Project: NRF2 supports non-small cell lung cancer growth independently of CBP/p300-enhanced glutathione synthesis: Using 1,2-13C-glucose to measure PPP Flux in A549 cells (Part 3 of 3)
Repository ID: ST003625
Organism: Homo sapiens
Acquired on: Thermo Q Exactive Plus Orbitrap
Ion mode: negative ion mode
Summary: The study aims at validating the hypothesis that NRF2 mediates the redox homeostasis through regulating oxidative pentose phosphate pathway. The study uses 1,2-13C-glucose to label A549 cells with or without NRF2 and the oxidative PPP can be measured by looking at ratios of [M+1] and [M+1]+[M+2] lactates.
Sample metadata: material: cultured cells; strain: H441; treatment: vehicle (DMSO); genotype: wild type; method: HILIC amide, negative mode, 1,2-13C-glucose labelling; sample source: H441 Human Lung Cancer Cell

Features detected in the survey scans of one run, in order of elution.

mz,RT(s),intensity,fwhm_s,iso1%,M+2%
196.059,252,4.6e5,10,-,-
519.986,252,3.2e5,1,-,-
287.993,252,3.2e5,1,-,-
325.991,252,3.1e5,1,-,-
175.999,252,4.1e6,2,-,-
141.010,252,4.0e6,2,-,-
141.072,252,3.1e6,2,-,-
239.014,252,2.6e6,1,-,-
649.009,252,2.1e6,3,18,-
340.006,252,2.0e6,2,-,-
145.964,252,1.3e6,2,-,-
124.006,252,1.0e6,2,-,-
731.013,252,9.1e5,2,-,-
110.007,252,7.5e5,2,-,-
716.997,252,3.9e5,2,-,-
518.028,253,5.0e6,2,17,-
600.031,253,3.6e6,2,15,-
422.009,253,2.3e6,2,-,-
504.012,253,1.7e6,2,-,-
258.003,253,1.1e6,2,-,-
141.006,253,1.0e6,2,-,-
586.016,253,8.8e5,2,-,-
171.027,253,8.3e5,9,-,-
64.969,253,7.5e5,2,-,-
266.032,253,6.6e5,1,-,-
668.019,253,6.1e5,2,-,-
206.010,253,4.3e5,2,-,-
276.992,253,4.9e6,10,-,-
217.032,253,2.1e6,6,18,-
682.034,253,1.8e6,2,-,-
116.971,253,1.7e6,12,-,-
141.026,253,1.2e6,3,-,-
442.002,253,6.8e5,9,-,-
299.036,253,5.3e5,2,-,-
262.976,253,4.0e5,3,-,-
523.001,253,3.7e6,10,-,-
194.988,253,1.4e6,5,-,-
687.007,253,1.3e6,10,-,-
305.037,253,1.0e6,2,-,-
387.046,253,8.9e5,2,-,-
223.125,253,6.1e5,4,-,-
508.985,253,5.2e5,3,-,-
469.353,253,5.0e5,3,-,-
173.033,253,3.9e5,6,-,-
551.446,253,3.7e5,2,-,-
248.966,253,3.1e5,2,-,-
79.450,254,9.9e5,3,-,-
288.007,254,3.7e5,2,-,-
82.002,254,7.0e5,3,-,-
118.968,254,6.5e5,7,-,-
605.004,254,2.6e6,9,-,-
141.004,254,1.1e6,7,-,-
879.045,254,1.1e6,3,-,-
524.004,254,6.7e5,11,-,-
70.450,254,4.9e5,4,-,-
68.780,254,4.0e5,5,-,-
320.034,254,2.1e6,2,-,-
783.026,254,1.9e6,11,-,-
322.041,254,8.5e5,2,-,-
222.912,254,7.6e5,6,-,-
61.338,254,7.4e5,4,-,-
68.781,254,7.3e5,8,-,-
486.047,254,5.2e5,3,-,-
143.023,254,5.0e5,5,-,-
470.050,254,4.4e5,4,-,-
141.964,254,3.3e5,5,-,-
418.059,255,3.9e6,3,-,-
336.057,255,3.4e6,2,-,-
402.037,255,2.8e6,2,-,-
539.021,255,1.4e6,9,-,-
199.069,255,1.4e6,2,-,-
648.046,255,1.1e6,2,-,-
201.076,255,7.1e5,2,-,-
277.995,255,4.8e5,4,-,-
144.023,255,3.4e5,3,-,-
156.027,255,3.2e6,2,-,-
484.040,255,1.9e6,2,-,-
254.053,255,1.8e6,2,-,-
376.060,255,1.3e6,6,-,-
158.033,255,1.1e6,2,-,-
294.057,255,8.8e5,4,-,-
606.008,255,5.9e5,3,-,-
198.038,255,5.3e5,3,-,-
550.615,255,4.4e5,4,-,-
662.062,255,4.3e6,2,20,34
130.050,255,4.0e6,4,-,-
744.066,255,1.9e6,3,-,-
582.066,255,1.9e6,2,-,-
702.027,255,1.6e6,11,-,-
581.062,255,1.5e6,2,-,-
566.043,255,1.4e6,2,-,-
386.781,255,1.1e6,5,-,-
293.012,255,1.1e6,19,-,-
404.044,255,7.0e5,2,-,-
540.066,255,6.8e5,5,-,-
468.703,255,6.7e5,4,-,-
746.072,255,6.5e5,2,-,-
142.023,255,6.3e5,2,-,-
238.031,255,5.9e5,3,-,-
212.054,255,3.8e6,4,-,-
538.020,255,3.8e6,20,-,-
717.044,255,1.7e6,14,-,-
335.053,255,1.5e6,3,-,-
304.851,255,1.3e6,5,-,-
458.063,255,1.2e6,3,-,-
210.007,255,1.1e6,11,-,-
129.004,255,1.1e6,9,-,-
426.982,255,6.4e5,6,-,-
568.050,255,5.0e5,2,-,-
94.979,255,3.5e5,3,-,-
64.452,255,3.0e5,3,-,-
305.005,256,1.8e6,4,-,-
198.049,256,5.8e5,2,-,-
540.080,256,1.1e6,1,-,-
82.002,256,6.8e5,2,-,-
444.985,256,5.4e5,8,-,-
212.065,256,4.3e6,2,-,-
458.077,256,1.3e6,2,-,-
294.068,256,1.2e6,2,-,-
130.061,256,1.0e6,2,-,-
704.079,256,4.0e5,2,-,-
376.072,256,1.8e6,2,-,-
79.450,256,1.3e6,3,-,-
149.045,256,1.0e6,3,-,-
239.077,256,9.3e5,2,-,-
119.034,256,7.1e5,3,-,-
305.047,256,7.0e5,5,-,-
703.028,256,6.1e5,10,-,-
77.893,256,4.1e5,9,-,-
179.055,256,3.9e5,3,-,-
137.759,256,3.6e5,4,-,-
127.047,257,7.4e5,4,-,-
370.011,257,5.1e5,4,-,-
305.196,257,1.4e6,3,-,-
387.274,257,1.1e6,4,-,-
469.360,257,6.7e5,4,-,-
551.452,257,4.1e5,3,-,-
308.031,258,5.8e5,9,-,-
82.002,258,7.6e5,11,-,-
70.450,258,4.5e5,5,-,-
140.961,258,5.0e6,2,-,-
659.015,258,1.0e6,3,-,-
621.025,258,8.4e5,11,-,-
288.008,258,4.7e5,12,-,-
73.028,258,4.1e5,8,-,-
145.013,258,2.2e6,2,-,-
95.980,258,9.9e5,2,-,-
390.034,258,8.5e5,13,-,-
61.338,258,8.5e5,3,-,-
562.996,258,6.3e5,2,-,-
112.050,258,4.5e5,5,-,-
248.999,259,4.7e6,2,11,14
166.995,259,4.5e6,2,10,16
331.002,259,3.4e6,2,-,-
495.009,259,2.4e6,2,-,-
101.023,259,1.3e6,3,-,-
359.999,259,6.5e5,11,-,-
480.992,259,4.7e5,1,-,-
140.963,259,4.8e6,2,-,-
413.005,259,2.7e6,2,-,-
577.012,259,2.4e6,2,-,-
798.045,259,1.5e6,7,-,-
386.786,259,9.0e5,2,-,-
468.707,259,6.1e5,2,-,-
234.983,259,5.9e5,2,-,-
741.018,259,5.6e5,2,-,-
147.020,259,4.6e5,2,-,-
61.338,259,8.7e5,10,-,-
142.022,259,6.0e5,3,-,-
143.023,259,4.9e5,3,-,-
415.012,259,4.7e5,2,-,-
606.008,259,3.7e5,3,-,-
61.226,260,1.4e6,17,-,-
96.757,260,7.7e5,21,-,-
469.355,260,7.4e5,5,-,-
618.994,260,5.0e5,2,-,-
514.051,260,3.7e5,2,-,-
387.271,260,1.2e6,4,-,-
70.337,260,8.2e5,21,-,-
350.044,260,3.7e5,3,-,-
70.338,260,2.8e6,19,-,-
446.063,260,2.7e6,3,-,-
117.258,260,6.1e5,20,-,-
280.979,260,5.8e5,8,-,-
370.011,260,5.4e5,3,-,-
70.450,260,5.0e5,4,-,-
109.985,260,4.0e5,4,-,-
88.562,260,3.5e5,2,-,-
137.759,260,3.2e5,7,-,-
364.060,261,2.7e6,3,-,-
282.057,261,1.9e6,3,-,-
528.066,261,1.6e6,3,-,-
79.450,261,1.2e6,5,-,-
186.038,261,1.2e6,3,-,-
117.018,261,9.9e5,2,-,-
610.070,261,8.6e5,2,-,-
76.256,261,7.9e5,27,-,-
470.050,261,5.8e5,4,-,-
303.007,261,5.7e5,2,-,-
248.966,261,4.8e5,3,-,-
362.982,261,7.7e5,4,-,-
221.004,261,6.7e5,2,-,-
636.043,261,6.0e5,9,-,-
550.613,261,4.1e5,5,-,-
554.040,262,8.6e5,12,-,-
139.806,262,3.9e5,3,-,-
334.050,263,3.1e6,2,13,-
498.056,263,2.7e6,2,-,-
252.046,263,1.6e6,2,-,-
662.062,263,1.1e6,2,-,-
222.912,263,7.4e5,7,-,-
416.053,263,2.9e6,2,-,-
580.059,263,2.0e6,2,-,-
79.450,263,9.4e5,4,-,-
179.037,263,3.8e5,5,-,-
648.047,263,4.2e6,2,23,-
238.031,263,4.0e6,3,13,-
141.025,263,2.2e6,7,-,-
730.050,263,1.8e6,3,30,-
142.011,263,1.8e6,2,-,-
306.019,263,1.6e6,2,-,-
304.851,263,1.4e6,6,-,-
386.780,263,1.0e6,7,-,-
166.043,263,7.6e5,8,-,-
468.700,263,7.3e5,10,-,-
812.052,263,5.2e5,3,-,-
224.015,263,5.1e5,2,-,-
196.059,263,4.9e5,1,-,-
744.065,263,4.7e5,2,-,-
94.979,263,4.2e5,3,-,-
155.031,263,4.2e5,7,-,-
126.954,263,7.3e5,6,-,-
171.038,263,6.3e5,2,-,-
118.968,263,4.2e5,6,-,-
89.042,263,3.4e5,2,-,-
300.992,264,1.1e6,2,-,-
197.006,264,1.1e6,2,-,-
115.002,264,6.2e5,2,-,-
70.450,264,4.4e5,2,-,-
62.895,264,3.1e5,1,-,-
158.938,264,9.8e5,13,-,-
126.995,264,6.4e5,3,-,-
184.058,264,2.4e6,2,-,-
348.065,264,1.1e6,1,-,-
141.028,264,9.7e5,5,-,-
359.999,264,5.0e5,4,-,-
703.028,264,3.9e5,2,-,-
142.074,264,3.2e5,4,-,-
102.055,265,1.7e6,3,-,-
430.068,265,1.2e6,2,-,-
594.075,265,8.9e5,1,-,-
512.072,265,7.2e5,2,-,-
386.993,265,5.6e5,1,-,-
308.031,265,5.3e5,16,-,-
444.985,265,4.1e5,3,-,-
156.990,265,4.1e5,3,-,-
68.781,265,4.0e5,5,-,-
124.000,265,4.8e6,23,-,-
141.003,265,1.2e6,3,-,-
266.062,265,9.2e5,2,-,-
469.001,265,8.5e5,2,-,-
248.980,265,4.3e5,3,-,-
249.976,265,4.2e5,5,-,-
387.047,265,1.1e6,4,-,-
524.005,265,4.6e5,2,-,-
442.002,266,4.4e5,2,-,-
387.273,266,9.9e5,6,-,-
79.450,266,9.5e5,2,-,-
469.358,266,5.9e5,6,-,-
280.979,266,5.7e5,1,-,-
70.450,266,4.7e5,5,-,-
144.024,266,4.5e5,2,-,-
95.980,266,4.9e5,9,-,-
294.982,266,4.1e5,3,-,-
305.195,267,1.2e6,6,-,-
223.127,267,7.8e5,7,-,-
165.040,267,7.3e5,11,-,-
143.023,267,5.5e5,17,-,-
551.451,267,3.7e5,3,-,-
380.105,267,4.5e6,2,16,-
127.046,267,6.6e5,7,-,-
198.088,267,4.9e5,2,-,-
462.108,267,2.8e6,3,-,-
246.041,267,6.9e5,3,-,-
370.011,267,5.3e5,8,-,-
708.118,267,4.6e5,2,-,-
544.111,267,1.5e6,3,-,-
626.114,267,1.0e6,3,-,-
284.086,267,9.3e5,2,-,-
366.089,267,6.9e5,1,-,-
154.098,267,6.1e5,2,-,-
384.104,268,1.5e6,2,-,-
217.096,268,4.2e5,2,-,-
644.129,268,4.5e6,3,20,-
466.107,268,1.9e6,2,-,-
548.110,268,1.5e6,2,-,-
152.995,268,6.1e5,2,-,-
171.027,268,5.6e5,18,-,-
156.990,268,5.2e5,2,-,-
302.101,268,3.1e6,2,14,-
726.133,268,2.6e6,2,22,-
630.113,268,1.5e6,2,-,-
473.074,268,1.1e6,3,-,-
808.136,268,1.1e6,2,-,-
386.780,268,1.0e6,6,-,-
386.993,268,7.8e5,6,-,-
712.117,268,7.1e5,1,-,-
269.248,268,4.4e5,3,-,-
391.072,268,1.4e6,2,-,-
305.000,268,6.9e5,2,-,-
179.055,269,5.2e5,4,-,-
280.979,269,4.3e5,3,-,-
309.068,269,1.3e6,3,-,-
555.077,269,8.2e5,2,-,-
637.081,269,4.6e5,2,-,-
109.985,269,4.4e5,4,-,-
304.851,269,1.2e6,6,-,-
469.001,270,7.9e5,4,-,-
468.701,270,6.6e5,6,-,-
320.997,270,6.4e5,2,-,-
283.264,270,4.2e5,2,-,-
223.005,270,3.8e5,2,-,-
198.074,270,3.4e5,2,-,-
115.039,270,3.1e5,6,-,-
197.057,270,2.3e6,3,-,-
196.054,270,4.9e5,3,-,-
455.030,270,4.8e5,7,-,-
172.957,270,4.1e5,4,-,-
656.996,270,3.5e5,3,-,-
195.050,270,1.2e6,4,-,-
79.450,270,9.7e5,4,-,-
222.912,270,7.1e5,7,-,-
554.041,270,6.9e5,1,-,-
166.043,270,5.2e5,2,-,-
196.058,270,4.8e5,6,-,-
470.050,270,4.5e5,3,-,-
130.050,270,4.2e5,3,-,-
129.055,270,4.1e5,2,-,-
94.979,270,3.8e5,4,-,-
550.614,270,3.2e5,5,-,-
469.057,270,7.5e5,3,-,-
636.043,270,5.1e5,3,-,-
442.002,270,4.3e5,4,-,-
142.241,270,3.9e5,1,-,-
739.000,271,5.2e5,2,-,-
155.031,271,3.9e5,4,-,-
231.060,271,3.5e5,2,-,-
268.041,271,2.4e6,2,-,-
158.938,271,7.4e5,2,-,-
68.781,271,4.5e5,2,-,-
387.275,271,9.3e5,5,-,-
172.022,271,7.5e5,3,-,-
179.037,271,6.5e5,8,-,-
399.037,271,4.5e5,2,-,-
459.059,272,3.4e6,3,-,-
141.028,272,1.3e6,2,-,-
127.047,272,6.5e5,8,-,-
377.055,272,3.4e6,3,-,-
295.052,272,3.0e6,3,-,-
305.196,272,1.1e6,5,-,-
199.033,272,1.1e6,3,-,-
445.043,272,5.7e5,1,-,-
114.018,272,5.2e5,2,-,-
258.071,272,4.2e5,1,-,-
281.037,272,4.0e5,3,-,-
288.008,272,3.8e5,4,-,-
113.034,272,1.3e6,3,-,-
363.040,272,5.3e5,2,-,-
469.359,272,4.9e5,6,-,-
317.034,272,3.4e5,2,-,-
528.045,272,6.4e5,2,-,-
141.011,273,5.0e6,5,-,-
542.061,273,4.5e6,3,18,10
624.065,273,2.8e6,2,-,-
706.068,273,1.6e6,2,-,-
760.056,273,1.2e6,3,-,-
446.042,273,1.1e6,2,-,-
223.128,273,6.8e5,8,-,-
400.036,273,5.9e5,3,-,-
148.051,273,2.5e6,1,-,-
282.036,273,1.6e6,3,-,-
364.039,273,1.2e6,2,-,-
664.037,273,7.1e5,2,-,-
610.049,273,4.7e5,2,-,-
678.053,273,3.8e6,3,21,11
116.971,273,9.9e5,9,-,-
272.089,273,5.9e5,2,-,-
78.958,273,5.7e5,4,-,-
499.051,273,5.2e5,2,-,-
304.053,273,5.0e5,1,-,-
227.201,273,3.7e5,4,-,-
128.034,273,4.5e6,1,-,-
396.046,273,3.3e6,2,22,-
418.028,273,2.7e6,2,-,-
500.031,273,2.2e6,2,17,-
142.242,273,4.5e5,2,-,-
566.034,273,4.2e5,2,-,-
118.968,273,3.3e5,3,-,-
66.229,273,3.3e5,2,-,-
582.034,274,1.2e6,2,-,-
